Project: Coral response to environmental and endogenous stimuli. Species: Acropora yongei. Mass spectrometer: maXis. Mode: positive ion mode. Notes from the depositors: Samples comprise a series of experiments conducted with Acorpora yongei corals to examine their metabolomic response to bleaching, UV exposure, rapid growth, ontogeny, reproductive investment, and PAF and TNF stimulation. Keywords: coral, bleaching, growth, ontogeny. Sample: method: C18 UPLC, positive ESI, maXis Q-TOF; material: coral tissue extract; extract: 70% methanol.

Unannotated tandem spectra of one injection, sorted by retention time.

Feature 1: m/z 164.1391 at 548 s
```text
105.055: 20%
108.092: 14%
118.066: 12%
119.071: 14%
120.079: 25%
121.080: 12%
122.091: 16%
133.082: 11%
134.095: 82%
135.102: 100%
136.107: 14%
136.155: 11%
147.092: 17%
148.082: 11%
148.112: 55%
149.121: 47%
150.123: 15%
```

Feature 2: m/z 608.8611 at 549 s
```text
145.101: 17%
158.974: 24%
200.954: 100%
202.997: 21%
226.946: 15%
227.956: 19%
268.941: 23%
270.974: 16%
294.945: 20%
317.211: 14%
320.858: 15%
336.922: 19%
336.954: 19%
340.188: 18%
340.900: 16%
366.238: 16%
378.903: 20%
406.963: 19%
472.856: 16%
485.591: 19%
606.382: 16%
606.862: 15%
```

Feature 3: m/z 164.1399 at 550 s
```text
91.054: 6%
93.072: 12%
107.072: 10%
109.050: 10%
120.080: 30%
121.931: 7%
122.091: 5%
134.098: 54%
135.106: 100%
136.103: 11%
137.111: 5%
147.088: 9%
148.112: 21%
149.119: 23%
```

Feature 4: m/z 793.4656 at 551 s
```text
125.067: 67%
140.962: 70%
171.120: 88%
191.918: 67%
200.950: 71%
201.161: 83%
226.952: 81%
227.959: 78%
242.917: 65%
245.134: 74%
270.993: 75%
314.212: 67%
331.227: 74%
359.249: 70%
395.218: 75%
447.348: 67%
453.926: 77%
456.784: 74%
499.312: 87%
523.333: 68%
584.351: 75%
615.147: 100%
```

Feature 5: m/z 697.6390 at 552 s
```text
158.972: 13%
200.949: 13%
211.096: 13%
222.161: 13%
226.947: 26%
311.302: 12%
328.045: 12%
329.171: 14%
352.895: 13%
360.322: 100%
360.374: 25%
360.967: 15%
361.243: 14%
361.325: 54%
385.185: 18%
404.914: 15%
461.218: 16%
492.920: 13%
565.157: 17%
609.400: 12%
679.545: 19%
697.634: 13%
```

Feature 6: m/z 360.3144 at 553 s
```text
90.976: 73%
158.965: 100%
186.884: 52%
226.969: 68%
230.067: 70%
240.091: 56%
273.841: 16%
317.115: 53%
358.190: 45%
358.371: 47%
```

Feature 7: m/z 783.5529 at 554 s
```text
378.919: 4%
393.298: 100%
394.301: 28%
395.302: 4%
413.266: 61%
414.269: 15%
415.278: 4%
```

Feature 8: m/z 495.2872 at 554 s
```text
158.963: 63%
162.939: 78%
163.119: 83%
172.113: 81%
200.967: 85%
209.079: 63%
216.936: 60%
226.950: 83%
289.184: 75%
321.315: 85%
333.162: 54%
351.368: 47%
355.097: 42%
361.792: 43%
426.796: 63%
427.228: 63%
448.279: 47%
479.214: 46%
492.329: 42%
492.404: 44%
493.265: 100%
493.765: 96%
```

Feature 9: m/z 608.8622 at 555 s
```text
129.991: 26%
136.002: 18%
136.111: 19%
137.058: 17%
162.979: 17%
171.005: 17%
174.958: 17%
193.084: 18%
197.971: 22%
200.954: 100%
226.947: 21%
235.129: 23%
239.125: 22%
242.933: 20%
270.974: 36%
270.998: 21%
275.091: 20%
336.929: 39%
369.919: 20%
393.298: 27%
404.937: 18%
461.321: 17%
```

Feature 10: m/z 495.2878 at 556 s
```text
111.077: 33%
153.088: 38%
158.965: 100%
214.936: 37%
226.955: 55%
242.849: 58%
263.120: 28%
264.254: 33%
283.077: 34%
295.195: 39%
318.798: 42%
334.916: 49%
357.151: 36%
360.310: 18%
408.797: 27%
412.859: 36%
442.211: 25%
443.392: 27%
450.258: 34%
455.229: 22%
```

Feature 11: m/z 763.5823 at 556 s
```text
158.962: 7%
175.954: 8%
184.077: 17%
185.077: 8%
200.953: 9%
218.922: 8%
226.954: 12%
243.949: 6%
336.921: 6%
352.906: 7%
354.906: 7%
377.352: 8%
393.297: 100%
394.302: 28%
395.294: 7%
396.294: 8%
420.884: 6%
425.871: 8%
501.869: 6%
560.851: 6%
622.395: 7%
728.022: 7%
```

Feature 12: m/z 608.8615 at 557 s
```text
123.045: 16%
152.083: 16%
158.965: 14%
191.839: 11%
200.954: 100%
223.102: 11%
226.960: 19%
243.945: 15%
252.875: 14%
336.162: 17%
336.930: 23%
356.858: 13%
385.045: 11%
393.302: 14%
394.312: 15%
399.224: 17%
404.914: 13%
413.275: 12%
468.121: 12%
589.708: 17%
606.872: 14%
607.260: 16%
```

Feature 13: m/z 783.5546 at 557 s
```text
96.919: 17%
158.970: 17%
216.915: 15%
226.953: 32%
228.958: 13%
308.894: 13%
310.921: 16%
318.872: 17%
325.215: 13%
331.272: 13%
366.890: 13%
393.302: 100%
409.183: 16%
413.265: 21%
414.263: 16%
446.904: 16%
469.901: 14%
552.811: 17%
566.909: 13%
593.392: 14%
625.850: 19%
651.331: 14%
```

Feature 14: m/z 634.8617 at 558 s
```text
131.069: 12%
149.098: 8%
158.964: 10%
160.973: 12%
172.123: 9%
187.034: 11%
200.961: 11%
226.953: 100%
227.962: 9%
236.909: 10%
262.113: 10%
281.188: 9%
291.911: 10%
294.945: 18%
331.250: 8%
333.958: 11%
362.845: 11%
362.926: 18%
390.181: 9%
473.445: 9%
476.229: 10%
543.413: 9%
```

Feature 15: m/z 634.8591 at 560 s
```text
121.097: 12%
143.085: 12%
149.130: 13%
155.109: 13%
158.963: 20%
189.166: 13%
226.953: 100%
257.153: 11%
263.123: 11%
266.140: 15%
268.206: 12%
294.945: 24%
310.919: 13%
334.244: 20%
338.109: 11%
349.151: 11%
362.933: 20%
366.901: 11%
381.308: 10%
401.294: 12%
474.355: 10%
526.419: 12%
```

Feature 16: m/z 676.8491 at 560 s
```text
158.962: 16%
200.952: 100%
226.949: 32%
231.110: 16%
247.201: 21%
250.116: 21%
250.935: 12%
265.968: 14%
268.944: 14%
336.930: 76%
378.213: 15%
393.293: 14%
404.919: 15%
419.288: 13%
431.909: 16%
435.232: 15%
446.902: 13%
447.899: 12%
519.397: 15%
563.318: 17%
634.552: 13%
674.491: 13%
```

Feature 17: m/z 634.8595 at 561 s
```text
158.964: 27%
172.110: 9%
200.952: 12%
207.098: 9%
221.130: 10%
226.952: 100%
243.221: 9%
263.123: 8%
276.929: 9%
294.938: 16%
323.150: 8%
338.831: 10%
373.287: 9%
401.326: 12%
404.904: 10%
458.205: 12%
481.835: 10%
500.353: 9%
502.864: 12%
547.866: 9%
599.866: 10%
633.314: 8%
```

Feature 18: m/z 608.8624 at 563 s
```text
129.989: 11%
134.999: 16%
138.056: 9%
158.962: 11%
200.953: 100%
201.952: 11%
226.948: 10%
230.825: 10%
248.084: 9%
265.955: 11%
270.980: 12%
272.864: 9%
281.111: 11%
293.160: 12%
320.872: 12%
336.925: 23%
362.921: 15%
377.189: 13%
384.849: 9%
413.266: 10%
439.356: 9%
573.352: 10%
```

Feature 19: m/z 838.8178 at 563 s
```text
129.989: 16%
216.939: 16%
226.955: 49%
227.955: 14%
265.962: 18%
362.926: 62%
401.932: 14%
418.311: 18%
430.805: 15%
430.917: 100%
432.917: 13%
438.185: 19%
449.168: 14%
481.835: 19%
488.876: 17%
498.888: 18%
498.930: 14%
499.890: 19%
634.868: 14%
687.855: 13%
771.580: 16%
835.560: 15%
```

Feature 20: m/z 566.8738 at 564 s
```text
153.164: 13%
158.965: 78%
159.965: 13%
161.211: 12%
162.051: 13%
179.067: 11%
193.122: 15%
194.125: 15%
226.951: 100%
227.955: 22%
235.133: 17%
239.089: 15%
251.084: 15%
267.161: 19%
278.133: 12%
283.284: 11%
294.942: 12%
295.947: 23%
378.276: 13%
499.383: 12%
532.864: 14%
565.370: 12%
```

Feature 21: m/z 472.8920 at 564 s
```text
135.006: 22%
137.097: 20%
158.968: 15%
173.083: 23%
200.955: 100%
226.954: 14%
265.962: 22%
269.182: 15%
270.973: 14%
271.023: 16%
271.173: 20%
271.954: 14%
355.187: 18%
413.272: 18%
430.335: 15%
447.916: 15%
468.155: 11%
470.390: 20%
471.200: 11%
471.271: 15%
471.327: 26%
471.382: 37%
```

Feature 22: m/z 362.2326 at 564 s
```text
106.086: 71%
122.979: 41%
150.099: 69%
156.961: 20%
158.965: 92%
185.885: 28%
212.054: 25%
226.952: 100%
232.064: 45%
234.121: 32%
320.252: 36%
339.040: 51%
350.204: 69%
```

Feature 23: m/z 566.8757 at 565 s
```text
123.036: 6%
158.964: 28%
163.073: 5%
200.947: 7%
216.942: 9%
226.953: 100%
227.950: 9%
230.932: 13%
239.173: 7%
255.153: 11%
260.056: 5%
293.143: 6%
296.862: 7%
359.411: 3%
414.266: 6%
420.349: 4%
425.251: 5%
451.208: 5%
453.133: 6%
459.894: 5%
565.281: 5%
```

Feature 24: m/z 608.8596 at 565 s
```text
135.006: 11%
158.962: 11%
162.106: 15%
183.071: 13%
197.075: 12%
200.952: 100%
201.957: 15%
218.928: 13%
226.956: 12%
226.996: 12%
239.964: 14%
243.952: 11%
251.182: 14%
270.967: 13%
277.181: 12%
363.938: 13%
376.872: 11%
398.862: 12%
406.177: 13%
447.272: 15%
530.817: 13%
580.960: 13%
```

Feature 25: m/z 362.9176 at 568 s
```text
90.976: 40%
104.969: 37%
112.960: 26%
114.137: 37%
158.964: 100%
159.962: 33%
160.928: 15%
182.885: 39%
205.087: 12%
226.957: 28%
227.959: 28%
230.055: 28%
249.107: 24%
249.192: 26%
276.122: 36%
295.177: 31%
295.902: 17%
319.216: 29%
320.327: 31%
347.175: 46%
358.140: 31%
360.026: 27%
```

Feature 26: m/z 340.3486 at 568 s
```text
91.056: 27%
100.071: 86%
135.010: 54%
136.120: 98%
139.115: 83%
153.051: 56%
177.088: 100%
284.283: 66%
298.311: 66%
314.321: 75%
317.094: 37%
```

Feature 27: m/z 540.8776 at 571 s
```text
123.081: 17%
135.003: 23%
142.965: 22%
158.969: 21%
173.135: 19%
177.088: 18%
200.865: 16%
200.953: 100%
202.960: 19%
226.950: 43%
263.132: 18%
266.969: 18%
294.873: 22%
336.924: 63%
337.923: 26%
360.339: 18%
362.853: 19%
473.297: 24%
481.323: 18%
507.303: 20%
538.607: 17%
539.169: 29%
```

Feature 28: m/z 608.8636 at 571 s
```text
123.043: 10%
158.963: 9%
200.955: 100%
201.955: 21%
226.949: 28%
232.983: 10%
241.199: 9%
249.198: 10%
252.865: 12%
255.232: 9%
268.939: 11%
269.962: 13%
270.970: 9%
280.257: 9%
281.214: 11%
320.857: 10%
336.928: 14%
338.926: 13%
362.939: 15%
373.152: 12%
381.302: 13%
606.288: 11%
```

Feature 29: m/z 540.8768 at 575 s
```text
120.992: 10%
131.012: 8%
132.987: 7%
135.000: 8%
140.959: 7%
158.967: 8%
174.950: 10%
198.977: 7%
200.953: 100%
204.150: 10%
226.952: 8%
230.928: 8%
257.140: 8%
294.938: 9%
305.110: 8%
305.179: 10%
336.918: 8%
403.138: 9%
480.311: 6%
503.402: 8%
538.335: 8%
539.286: 7%
```

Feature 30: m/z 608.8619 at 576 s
```text
132.992: 11%
158.964: 13%
167.072: 10%
179.062: 11%
200.952: 100%
201.959: 11%
226.950: 19%
243.951: 14%
249.156: 10%
265.956: 12%
270.984: 11%
297.164: 11%
336.929: 37%
365.157: 14%
369.888: 12%
385.318: 11%
437.461: 13%
443.387: 13%
514.885: 13%
553.410: 12%
606.544: 11%
607.289: 13%
```
